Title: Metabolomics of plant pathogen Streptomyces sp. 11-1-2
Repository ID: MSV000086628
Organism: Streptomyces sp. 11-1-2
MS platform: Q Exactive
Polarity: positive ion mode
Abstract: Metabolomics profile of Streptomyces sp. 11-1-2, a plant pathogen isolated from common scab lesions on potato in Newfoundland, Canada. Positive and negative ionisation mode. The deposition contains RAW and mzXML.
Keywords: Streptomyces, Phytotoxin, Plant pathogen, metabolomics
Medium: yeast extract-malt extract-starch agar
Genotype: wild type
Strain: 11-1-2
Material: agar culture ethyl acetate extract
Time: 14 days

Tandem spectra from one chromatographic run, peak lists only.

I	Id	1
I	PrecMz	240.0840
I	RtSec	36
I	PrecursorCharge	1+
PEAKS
72.0487, 35
83.0114, 44
126.0915, 77
148.0369, 255
164.0712, 55
181.0760, 613
184.0134, 34
194.0483, 50
198.1034, 69
240.0851, 999

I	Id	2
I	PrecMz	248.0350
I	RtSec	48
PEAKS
84.9602, 209
163.9945, 421
190.0106, 574
206.9264, 117
219.9847, 189
220.0206, 184
224.9316, 380
238.0325, 151
242.9501, 222
248.0364, 999

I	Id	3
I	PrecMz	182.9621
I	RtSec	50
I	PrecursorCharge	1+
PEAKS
105.0036, 53
113.9639, 26
116.9884, 75
134.9989, 999
144.9831, 83
153.0094, 652
162.9937, 952
172.9780, 111

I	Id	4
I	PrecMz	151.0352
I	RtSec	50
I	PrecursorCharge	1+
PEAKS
87.9939, 158
100.0248, 167
101.0255, 556
105.0036, 126
106.0044, 338
107.9602, 106
119.0360, 236
128.0194, 190
129.0205, 999
147.0310, 253

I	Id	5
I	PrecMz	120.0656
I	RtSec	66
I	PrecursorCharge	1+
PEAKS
74.0607, 999
84.0449, 35
102.0553, 257

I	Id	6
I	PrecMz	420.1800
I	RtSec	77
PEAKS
88.0762, 35
123.0112, 38
134.0601, 46
140.0706, 28
152.0706, 232
210.0795, 999
211.0825, 921
211.1074, 368

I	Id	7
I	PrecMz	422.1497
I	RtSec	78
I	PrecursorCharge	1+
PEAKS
70.0658, 54
88.0763, 40
181.1083, 37
210.0795, 324
211.0811, 161
211.1060, 39
212.0742, 999
212.1095, 40
213.0780, 122
214.0792, 198

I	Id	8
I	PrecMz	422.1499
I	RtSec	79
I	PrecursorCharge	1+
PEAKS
70.0659, 32
88.0763, 47
125.0072, 26
210.0795, 352
211.0829, 175
212.0743, 999
213.0782, 140
214.0791, 222

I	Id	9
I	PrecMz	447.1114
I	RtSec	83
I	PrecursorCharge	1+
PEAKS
88.0762, 35
123.0111, 34
210.0794, 999
211.0825, 100
212.0760, 41
214.0484, 39
282.0098, 83
283.0131, 26
284.0093, 164
342.0756, 26

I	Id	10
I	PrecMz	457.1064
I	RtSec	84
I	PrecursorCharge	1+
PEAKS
210.0795, 71
248.0353, 999
266.0369, 160
272.0545, 37
284.0475, 127

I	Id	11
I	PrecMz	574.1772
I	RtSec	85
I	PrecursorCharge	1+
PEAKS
144.9926, 101
185.0423, 87
186.0459, 45
203.0525, 213
204.0563, 105
232.0613, 999
233.0644, 667
365.1053, 431
366.0605, 49
366.1086, 631

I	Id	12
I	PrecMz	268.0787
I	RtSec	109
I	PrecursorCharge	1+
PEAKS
136.0619, 831
169.0585, 32
227.0724, 31
250.0685, 57
250.0931, 27
268.0789, 999
